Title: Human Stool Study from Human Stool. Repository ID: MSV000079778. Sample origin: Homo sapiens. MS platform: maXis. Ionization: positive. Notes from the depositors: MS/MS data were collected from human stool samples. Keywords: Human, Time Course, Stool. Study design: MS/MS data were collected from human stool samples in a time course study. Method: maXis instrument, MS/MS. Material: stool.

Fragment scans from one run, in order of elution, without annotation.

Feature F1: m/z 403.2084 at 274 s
403.206 (rel. 999), 218.090 (rel. 368), 233.069 (rel. 349), 381.196 (rel. 287), 133.085 (rel. 278), 177.108 (rel. 231), 277.097 (rel. 205), 166.094 (rel. 199), 139.047 (rel. 188), 224.089 (rel. 181), 174.074 (rel. 175), 271.128 (rel. 175), 189.046 (rel. 169), 129.101 (rel. 166)

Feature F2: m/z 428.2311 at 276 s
428.231 (rel. 999), 425.725 (rel. 75), 426.227 (rel. 55), 177.111 (rel. 47), 233.073 (rel. 47), 425.218 (rel. 46), 262.121 (rel. 24), 321.116 (rel. 24), 145.017 (rel. 23), 133.087 (rel. 23), 207.052 (rel. 23), 139.054 (rel. 22), 245.184 (rel. 22), 144.078 (rel. 21)

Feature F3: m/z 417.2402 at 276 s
133.087 (rel. 999), 177.113 (rel. 606), 144.077 (rel. 445), 159.093 (rel. 221), 221.138 (rel. 214), 200.143 (rel. 143), 255.152 (rel. 117), 178.114 (rel. 105), 131.069 (rel. 103), 170.062 (rel. 103), 102.067 (rel. 101), 187.086 (rel. 99), 287.140 (rel. 97), 180.105 (rel. 90)

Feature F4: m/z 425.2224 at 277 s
425.224 (rel. 999), 133.086 (rel. 407), 403.207 (rel. 266), 277.095 (rel. 259), 177.113 (rel. 237), 180.102 (rel. 230), 240.108 (rel. 211), 189.040 (rel. 184), 233.069 (rel. 179), 403.708 (rel. 133), 251.076 (rel. 129), 144.077 (rel. 123), 303.111 (rel. 116), 196.088 (rel. 114)

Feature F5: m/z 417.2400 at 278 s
133.087 (rel. 999), 177.112 (rel. 859), 159.093 (rel. 426), 144.077 (rel. 349), 124.083 (rel. 306), 134.089 (rel. 260), 221.137 (rel. 228), 102.068 (rel. 201), 170.055 (rel. 181), 145.080 (rel. 174), 131.072 (rel. 151), 217.111 (rel. 151), 232.092 (rel. 151), 132.083 (rel. 144)

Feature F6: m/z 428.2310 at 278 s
428.230 (rel. 999), 180.105 (rel. 143), 426.218 (rel. 105), 425.217 (rel. 84), 133.087 (rel. 66), 122.070 (rel. 58), 287.145 (rel. 53), 144.076 (rel. 51), 103.056 (rel. 51), 403.701 (rel. 50), 277.096 (rel. 50), 251.079 (rel. 47), 197.025 (rel. 45), 145.020 (rel. 44)

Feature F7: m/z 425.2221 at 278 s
425.222 (rel. 999), 133.087 (rel. 355), 180.101 (rel. 336), 302.020 (rel. 246), 144.079 (rel. 205), 177.111 (rel. 204), 189.042 (rel. 185), 277.096 (rel. 178), 381.196 (rel. 172), 331.216 (rel. 168), 233.066 (rel. 156), 284.136 (rel. 149), 249.114 (rel. 145), 196.083 (rel. 133)

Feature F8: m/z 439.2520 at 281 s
133.087 (rel. 999), 177.113 (rel. 386), 166.087 (rel. 279), 122.070 (rel. 249), 144.077 (rel. 241), 221.134 (rel. 239), 435.225 (rel. 186), 112.088 (rel. 160), 437.246 (rel. 136), 253.117 (rel. 128), 113.061 (rel. 125), 265.171 (rel. 119), 180.103 (rel. 113), 175.095 (rel. 111)

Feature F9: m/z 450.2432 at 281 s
450.245 (rel. 999), 133.086 (rel. 88), 447.238 (rel. 81), 447.737 (rel. 81), 144.076 (rel. 59), 177.111 (rel. 49), 448.242 (rel. 45), 174.077 (rel. 31), 221.137 (rel. 28), 448.731 (rel. 26), 233.067 (rel. 26), 166.090 (rel. 23), 393.205 (rel. 22), 425.726 (rel. 21)

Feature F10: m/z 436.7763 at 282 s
133.087 (rel. 999), 177.112 (rel. 620), 124.081 (rel. 312), 144.077 (rel. 287), 102.070 (rel. 237), 435.222 (rel. 178), 221.139 (rel. 166), 155.100 (rel. 150), 134.089 (rel. 131), 166.088 (rel. 127), 146.093 (rel. 115), 303.137 (rel. 95), 347.168 (rel. 93), 391.190 (rel. 91)

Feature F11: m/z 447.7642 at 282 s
133.085 (rel. 999), 177.111 (rel. 733), 233.070 (rel. 666), 144.076 (rel. 629), 277.096 (rel. 557), 425.223 (rel. 553), 166.091 (rel. 527), 189.043 (rel. 406), 303.111 (rel. 404), 425.723 (rel. 381), 178.114 (rel. 373), 262.123 (rel. 362), 196.087 (rel. 351), 251.084 (rel. 345)

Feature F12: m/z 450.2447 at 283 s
450.243 (rel. 999), 133.085 (rel. 102), 177.113 (rel. 83), 447.238 (rel. 75), 447.740 (rel. 61), 144.078 (rel. 34), 448.240 (rel. 34), 448.744 (rel. 29), 207.051 (rel. 29), 306.148 (rel. 29), 120.079 (rel. 27), 331.181 (rel. 26), 163.028 (rel. 24), 425.727 (rel. 24)

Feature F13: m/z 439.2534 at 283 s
133.086 (rel. 999), 177.111 (rel. 711), 144.077 (rel. 420), 102.069 (rel. 224), 221.135 (rel. 217), 166.090 (rel. 196), 120.080 (rel. 166), 375.200 (rel. 153), 437.241 (rel. 141), 122.068 (rel. 132), 147.043 (rel. 131), 349.189 (rel. 120), 159.117 (rel. 119), 391.197 (rel. 107)

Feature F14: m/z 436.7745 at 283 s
133.086 (rel. 999), 177.112 (rel. 350), 144.075 (rel. 221), 221.139 (rel. 162), 155.098 (rel. 161), 435.221 (rel. 155), 102.066 (rel. 146), 166.088 (rel. 144), 131.068 (rel. 142), 175.102 (rel. 137), 310.128 (rel. 130), 130.066 (rel. 124), 135.097 (rel. 123), 313.205 (rel. 118)

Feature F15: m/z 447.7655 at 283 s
133.088 (rel. 999), 177.113 (rel. 492), 233.071 (rel. 381), 144.077 (rel. 346), 277.098 (rel. 268), 207.051 (rel. 266), 425.227 (rel. 264), 287.143 (rel. 259), 359.147 (rel. 245), 166.085 (rel. 239), 174.067 (rel. 237), 271.127 (rel. 229), 240.110 (rel. 225), 218.103 (rel. 222)

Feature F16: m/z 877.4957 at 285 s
877.501 (rel. 999), 355.156 (rel. 223), 159.096 (rel. 185), 279.127 (rel. 149), 133.086 (rel. 145), 471.069 (rel. 143), 763.176 (rel. 127), 452.485 (rel. 122), 185.129 (rel. 121), 179.126 (rel. 118), 495.795 (rel. 113), 572.088 (rel. 113), 873.402 (rel. 113), 147.111 (rel. 108)

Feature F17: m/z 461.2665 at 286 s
133.086 (rel. 999), 177.113 (rel. 501), 144.077 (rel. 478), 221.137 (rel. 204), 435.221 (rel. 170), 134.093 (rel. 147), 391.201 (rel. 116), 287.143 (rel. 110), 120.082 (rel. 103), 301.077 (rel. 103), 437.235 (rel. 102), 419.227 (rel. 100), 259.128 (rel. 98), 349.183 (rel. 96)

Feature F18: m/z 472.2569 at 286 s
472.257 (rel. 999), 133.086 (rel. 84), 469.249 (rel. 77), 177.112 (rel. 41), 144.077 (rel. 38), 469.753 (rel. 29), 221.140 (rel. 28), 470.246 (rel. 25), 166.089 (rel. 19), 233.071 (rel. 13), 251.080 (rel. 12), 218.096 (rel. 12), 347.120 (rel. 11), 136.073 (rel. 11)

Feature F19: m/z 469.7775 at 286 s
177.113 (rel. 999), 133.086 (rel. 818), 144.077 (rel. 768), 233.070 (rel. 336), 166.091 (rel. 287), 447.238 (rel. 268), 199.091 (rel. 232), 240.113 (rel. 230), 251.080 (rel. 228), 161.067 (rel. 224), 145.016 (rel. 215), 447.738 (rel. 212), 221.137 (rel. 203), 218.097 (rel. 189)

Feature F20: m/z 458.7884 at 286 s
133.086 (rel. 999), 177.113 (rel. 666), 144.078 (rel. 325), 134.087 (rel. 175), 166.090 (rel. 149), 124.083 (rel. 148), 221.138 (rel. 145), 102.068 (rel. 144), 178.117 (rel. 124), 155.099 (rel. 111), 419.227 (rel. 105), 146.094 (rel. 98), 457.230 (rel. 97), 375.201 (rel. 97)

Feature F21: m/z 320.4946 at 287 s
256.096 (rel. 999), 214.086 (rel. 384), 233.070 (rel. 375), 228.101 (rel. 364), 188.071 (rel. 321), 189.042 (rel. 285), 277.097 (rel. 245), 255.114 (rel. 241), 163.029 (rel. 200), 145.015 (rel. 199), 136.078 (rel. 180), 251.081 (rel. 174), 160.076 (rel. 168), 257.099 (rel. 163)

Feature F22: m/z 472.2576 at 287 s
472.257 (rel. 999), 469.248 (rel. 102), 469.749 (rel. 82), 177.112 (rel. 59), 144.076 (rel. 56), 133.086 (rel. 49), 166.087 (rel. 31), 167.072 (rel. 29), 233.074 (rel. 28), 251.078 (rel. 28), 243.118 (rel. 27), 218.095 (rel. 22), 448.233 (rel. 22), 277.097 (rel. 21)

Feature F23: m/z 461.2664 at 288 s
133.086 (rel. 999), 177.112 (rel. 393), 207.110 (rel. 392), 144.078 (rel. 337), 221.136 (rel. 156), 166.091 (rel. 150), 134.090 (rel. 129), 435.218 (rel. 98), 303.143 (rel. 94), 375.200 (rel. 94), 124.079 (rel. 93), 338.178 (rel. 93), 419.214 (rel. 91), 146.091 (rel. 90)

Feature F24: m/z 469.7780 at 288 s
133.086 (rel. 999), 167.071 (rel. 569), 177.111 (rel. 559), 218.099 (rel. 416), 144.077 (rel. 411), 233.065 (rel. 312), 262.131 (rel. 247), 134.089 (rel. 237), 145.015 (rel. 234), 209.081 (rel. 226), 447.235 (rel. 221), 221.137 (rel. 211), 251.081 (rel. 211), 277.093 (rel. 211)

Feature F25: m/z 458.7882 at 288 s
133.086 (rel. 999), 177.112 (rel. 863), 102.068 (rel. 450), 185.164 (rel. 400), 144.077 (rel. 301), 155.097 (rel. 298), 199.183 (rel. 215), 221.137 (rel. 210), 213.159 (rel. 209), 124.081 (rel. 204), 287.145 (rel. 204), 256.095 (rel. 193), 175.058 (rel. 190), 134.087 (rel. 175)

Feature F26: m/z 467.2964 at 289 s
133.084 (rel. 999), 177.111 (rel. 810), 181.113 (rel. 348), 167.071 (rel. 340), 233.066 (rel. 340), 120.084 (rel. 337), 199.092 (rel. 332), 159.090 (rel. 300), 391.183 (rel. 292), 284.143 (rel. 287), 219.118 (rel. 276), 303.058 (rel. 266), 293.137 (rel. 263), 331.167 (rel. 260)

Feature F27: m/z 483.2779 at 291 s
133.086 (rel. 999), 177.112 (rel. 671), 144.077 (rel. 341), 221.135 (rel. 259), 166.090 (rel. 204), 102.067 (rel. 192), 124.082 (rel. 189), 287.151 (rel. 165), 435.216 (rel. 141), 479.243 (rel. 137), 199.092 (rel. 118), 134.087 (rel. 112), 131.067 (rel. 109), 261.131 (rel. 95)

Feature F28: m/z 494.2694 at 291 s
494.269 (rel. 999), 491.761 (rel. 75), 491.261 (rel. 54), 133.086 (rel. 39), 177.111 (rel. 35), 144.077 (rel. 33), 166.091 (rel. 33), 221.136 (rel. 17), 492.270 (rel. 17), 277.093 (rel. 14), 233.070 (rel. 9), 218.098 (rel. 9), 321.123 (rel. 9), 240.109 (rel. 9)

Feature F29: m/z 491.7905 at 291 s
133.087 (rel. 999), 177.111 (rel. 921), 166.089 (rel. 862), 144.077 (rel. 625), 221.136 (rel. 259), 469.249 (rel. 219), 240.111 (rel. 205), 233.069 (rel. 179), 262.124 (rel. 161), 365.150 (rel. 161), 218.098 (rel. 148), 321.116 (rel. 140), 229.155 (rel. 127), 435.215 (rel. 127)

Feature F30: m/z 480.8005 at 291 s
133.086 (rel. 999), 177.112 (rel. 529), 144.076 (rel. 475), 479.245 (rel. 186), 175.096 (rel. 178), 221.136 (rel. 175), 166.088 (rel. 146), 134.092 (rel. 139), 419.222 (rel. 99), 131.072 (rel. 98), 124.082 (rel. 92), 375.197 (rel. 89), 265.162 (rel. 87), 287.148 (rel. 85)
